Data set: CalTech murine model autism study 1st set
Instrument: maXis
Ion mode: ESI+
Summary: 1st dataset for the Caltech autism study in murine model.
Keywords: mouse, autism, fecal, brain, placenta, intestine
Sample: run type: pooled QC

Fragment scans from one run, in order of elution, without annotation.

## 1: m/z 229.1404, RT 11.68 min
<pre>
picco 82.946: 8
picco 116.060: 5
picco 119.961: 6
picco 136.984: 7
picco 141.986: 6
picco 148.087: 9
picco 163.964: 10
picco 165.966: 6
picco 169.104: 8
picco 169.126: 7
picco 181.978: 9
picco 186.981: 6
picco 187.991: 8
picco 190.103: 6
picco 193.074: 4
picco 205.000: 20
picco 211.120: 9
picco 214.092: 8
picco 229.140: 100
</pre>

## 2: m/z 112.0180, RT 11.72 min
<pre>
picco 83.998: 14
picco 88.005: 24
picco 89.002: 28
picco 92.946: 10
picco 97.011: 100
picco 98.008: 10
picco 100.013: 24
picco 106.014: 56
picco 107.018: 14
picco 108.985: 9
picco 109.018: 56
</pre>

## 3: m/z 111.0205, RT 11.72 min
<pre>
picco 88.004: 100
picco 91.001: 17
picco 97.011: 75
picco 98.006: 42
picco 100.009: 11
picco 106.014: 19
picco 109.020: 51
</pre>

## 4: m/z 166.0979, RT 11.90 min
<pre>
picco 80.948: 9
picco 83.058: 8
picco 84.045: 12
picco 120.081: 38
picco 124.083: 34
picco 125.076: 17
picco 130.960: 7
picco 133.975: 5
picco 148.089: 11
picco 149.075: 7
picco 166.099: 100
</pre>

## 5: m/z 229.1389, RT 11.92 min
<pre>
picco 90.975: 48
picco 119.975: 37
picco 126.021: 37
picco 129.971: 28
picco 136.082: 37
picco 145.951: 100
picco 148.081: 41
picco 149.078: 19
picco 163.959: 29
picco 186.149: 23
picco 188.978: 31
picco 189.119: 33
picco 211.125: 43
picco 212.819: 51
</pre>

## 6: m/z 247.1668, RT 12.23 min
<pre>
picco 80.945: 22
picco 82.025: 6
picco 107.058: 6
picco 122.022: 5
picco 124.088: 100
picco 125.089: 13
picco 137.967: 6
picco 140.089: 7
picco 163.907: 5
picco 163.964: 7
picco 165.115: 3
picco 177.000: 7
picco 183.972: 5
picco 189.002: 4
picco 194.985: 3
picco 207.136: 4
picco 217.883: 4
picco 232.882: 5
picco 247.169: 62
</pre>

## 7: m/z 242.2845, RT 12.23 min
<pre>
picco 81.073: 12
picco 82.945: 5
picco 85.098: 10
picco 97.102: 9
picco 130.064: 15
picco 171.041: 9
picco 201.966: 10
picco 203.118: 14
picco 215.102: 11
picco 226.121: 18
picco 226.147: 10
picco 233.901: 7
picco 242.288: 100
</pre>

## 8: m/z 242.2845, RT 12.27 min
<pre>
picco 98.104: 8
picco 105.846: 4
picco 111.056: 7
picco 149.955: 7
picco 185.076: 6
picco 191.106: 9
picco 199.099: 9
picco 224.119: 5
picco 224.160: 7
picco 242.286: 100
</pre>

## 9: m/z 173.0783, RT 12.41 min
<pre>
picco 87.046: 19
picco 128.142: 8
picco 130.060: 8
picco 173.079: 100
</pre>

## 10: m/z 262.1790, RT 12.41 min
<pre>
picco 133.066: 8
picco 147.081: 6
picco 162.974: 6
picco 164.105: 8
picco 180.066: 8
picco 189.085: 8
picco 194.015: 13
picco 199.152: 8
picco 203.062: 6
picco 204.032: 8
picco 204.987: 12
picco 210.886: 5
picco 220.171: 4
picco 231.030: 6
picco 262.183: 100
</pre>

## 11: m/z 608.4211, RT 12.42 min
<pre>
picco 82.946: 2
picco 101.074: 5
picco 130.071: 2
picco 157.050: 3
picco 162.115: 3
picco 181.082: 4
picco 203.031: 2
picco 211.113: 3
picco 243.940: 3
picco 262.142: 3
picco 268.058: 3
picco 297.131: 5
picco 310.310: 2
picco 311.144: 2
picco 324.290: 3
picco 325.289: 2
picco 337.155: 4
picco 358.247: 2
picco 371.167: 2
picco 381.181: 2
picco 411.812: 2
picco 439.973: 3
picco 453.799: 2
picco 468.755: 3
picco 503.318: 2
picco 526.968: 3
picco 549.255: 2
picco 551.383: 2
picco 573.230: 3
picco 577.767: 2
picco 588.381: 4
picco 589.385: 3
picco 605.411: 2
picco 605.516: 2
picco 606.479: 4
picco 608.421: 100
</pre>

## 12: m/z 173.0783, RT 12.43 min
<pre>
picco 168.097: 4
picco 173.081: 100
</pre>

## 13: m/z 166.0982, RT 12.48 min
<pre>
picco 120.082: 7
picco 124.088: 48
picco 125.070: 15
picco 125.090: 8
picco 127.100: 9
picco 137.109: 8
picco 148.082: 28
picco 149.057: 10
picco 166.099: 100
</pre>

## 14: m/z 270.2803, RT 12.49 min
<pre>
picco 85.104: 10
picco 105.004: 8
picco 186.073: 4
picco 200.862: 12
picco 228.997: 7
picco 231.128: 8
picco 245.988: 9
picco 252.155: 8
picco 270.281: 100
</pre>

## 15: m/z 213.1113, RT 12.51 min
<pre>
picco 80.949: 8
picco 83.089: 11
picco 114.096: 8
picco 129.988: 7
picco 130.087: 100
picco 153.089: 7
picco 170.193: 13
picco 195.093: 11
picco 195.118: 9
picco 205.131: 7
</pre>

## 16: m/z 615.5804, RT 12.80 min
<pre>
picco 80.946: 1
picco 82.946: 1
picco 98.917: 1
picco 133.981: 1
picco 135.001: 1
picco 137.056: 2
picco 162.999: 1
picco 176.078: 2
picco 184.878: 1
picco 212.958: 1
picco 230.982: 1
picco 242.845: 1
picco 283.123: 2
picco 292.022: 2
picco 313.183: 1
picco 320.786: 1
picco 327.980: 2
picco 352.838: 1
picco 362.760: 2
picco 365.162: 2
picco 366.189: 1
picco 369.185: 1
picco 398.829: 1
picco 426.182: 1
picco 446.794: 1
picco 459.261: 1
picco 471.171: 1
picco 488.998: 1
picco 502.830: 1
picco 504.720: 1
picco 572.991: 1
picco 573.373: 2
picco 595.393: 2
picco 612.885: 2
picco 613.379: 2
picco 615.579: 100
</pre>

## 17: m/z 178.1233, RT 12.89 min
<pre>
picco 80.949: 8
picco 117.972: 11
picco 119.048: 22
picco 120.053: 10
picco 135.929: 9
picco 136.050: 5
picco 136.088: 7
picco 136.930: 5
picco 139.029: 6
picco 153.935: 7
picco 154.938: 5
picco 159.969: 5
picco 178.124: 100
</pre>

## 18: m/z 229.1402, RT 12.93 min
<pre>
picco 119.975: 12
picco 143.059: 9
picco 146.075: 8
picco 148.084: 6
picco 165.964: 8
picco 181.974: 11
picco 186.984: 4
picco 188.910: 6
picco 211.132: 6
picco 221.957: 11
picco 229.141: 100
</pre>

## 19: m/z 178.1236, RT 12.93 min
<pre>
picco 93.068: 5
picco 119.046: 8
picco 132.972: 7
picco 133.067: 11
picco 135.924: 8
picco 136.089: 14
picco 137.921: 7
picco 138.092: 7
picco 149.096: 9
picco 153.938: 8
picco 158.855: 7
picco 178.124: 100
</pre>

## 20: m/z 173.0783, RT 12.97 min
<pre>
picco 113.070: 5
picco 130.058: 6
picco 138.885: 5
picco 149.941: 8
picco 173.077: 100
</pre>

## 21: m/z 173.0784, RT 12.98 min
<pre>
picco 87.046: 14
picco 116.961: 7
picco 173.078: 100
</pre>

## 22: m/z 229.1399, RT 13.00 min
<pre>
picco 90.978: 6
picco 95.079: 4
picco 98.060: 7
picco 118.967: 12
picco 119.058: 5
picco 119.974: 11
picco 142.991: 5
picco 145.952: 5
picco 149.061: 5
picco 154.056: 4
picco 158.959: 6
picco 159.065: 5
picco 163.969: 4
picco 167.059: 5
picco 186.962: 4
picco 186.976: 6
picco 187.108: 3
picco 188.122: 7
picco 189.122: 4
picco 204.990: 4
picco 211.126: 11
picco 213.116: 4
picco 229.142: 100
</pre>

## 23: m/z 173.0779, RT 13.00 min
<pre>
picco 87.045: 8
picco 90.976: 8
picco 148.977: 4
picco 149.943: 27
picco 173.078: 100
</pre>

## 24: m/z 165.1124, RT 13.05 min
<pre>
picco 80.951: 13
picco 81.044: 14
picco 83.064: 19
picco 120.082: 10
picco 124.086: 12
picco 128.961: 14
picco 148.085: 21
picco 165.111: 100
</pre>

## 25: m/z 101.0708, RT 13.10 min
<pre>
picco 89.002: 4
picco 101.070: 100
</pre>

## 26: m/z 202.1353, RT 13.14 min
<pre>
picco 82.944: 8
picco 120.058: 43
picco 121.064: 9
picco 121.925: 5
picco 179.977: 18
picco 197.991: 8
picco 202.137: 100
</pre>

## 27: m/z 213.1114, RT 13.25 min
<pre>
picco 83.086: 4
picco 97.102: 4
picco 111.118: 5
picco 123.116: 3
picco 128.146: 5
picco 130.087: 81
picco 148.113: 3
picco 169.095: 4
picco 173.094: 4
picco 196.892: 5
picco 213.113: 100
</pre>

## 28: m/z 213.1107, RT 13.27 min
<pre>
picco 83.087: 10
picco 84.076: 12
picco 130.086: 100
picco 131.085: 7
picco 145.048: 7
picco 146.050: 10
picco 151.938: 10
picco 154.813: 5
picco 170.191: 11
picco 171.051: 5
picco 172.954: 10
picco 195.133: 13
picco 196.072: 11
picco 204.878: 9
picco 213.114: 96
</pre>

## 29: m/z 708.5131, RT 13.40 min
<pre>
picco 101.071: 4
picco 124.999: 5
picco 169.081: 4
picco 184.070: 30
picco 251.048: 7
picco 322.907: 4
picco 327.078: 8
picco 363.174: 4
picco 383.138: 16
picco 384.139: 4
picco 419.240: 4
picco 439.201: 43
picco 440.207: 8
picco 441.209: 4
picco 468.990: 5
picco 495.225: 5
picco 495.268: 63
picco 496.271: 21
picco 497.249: 4
picco 551.328: 54
picco 552.337: 21
picco 589.534: 7
picco 607.392: 73
picco 608.391: 15
picco 609.395: 7
picco 663.288: 4
picco 663.454: 93
picco 664.456: 25
picco 665.468: 8
picco 704.967: 5
picco 705.472: 7
picco 705.950: 6
picco 706.466: 5
picco 706.528: 11
picco 706.563: 9
picco 708.512: 100
</pre>

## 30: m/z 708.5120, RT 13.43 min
<pre>
picco 137.059: 4
picco 184.073: 42
picco 226.949: 5
picco 307.097: 4
picco 327.078: 10
picco 383.144: 22
picco 439.204: 38
picco 440.212: 11
picco 448.790: 5
picco 495.267: 70
picco 496.269: 26
picco 497.264: 9
picco 507.992: 5
picco 527.962: 4
picco 551.331: 54
picco 552.341: 13
picco 553.339: 8
picco 588.535: 16
picco 589.536: 8
picco 602.409: 4
picco 607.391: 84
picco 608.387: 22
picco 609.395: 6
picco 663.459: 76
picco 664.454: 35
picco 665.470: 11
picco 686.173: 5
picco 689.636: 4
picco 696.752: 4
picco 705.437: 8
picco 706.331: 4
picco 706.426: 4
picco 706.491: 4
picco 706.546: 17
picco 707.011: 4
picco 708.509: 100
</pre>
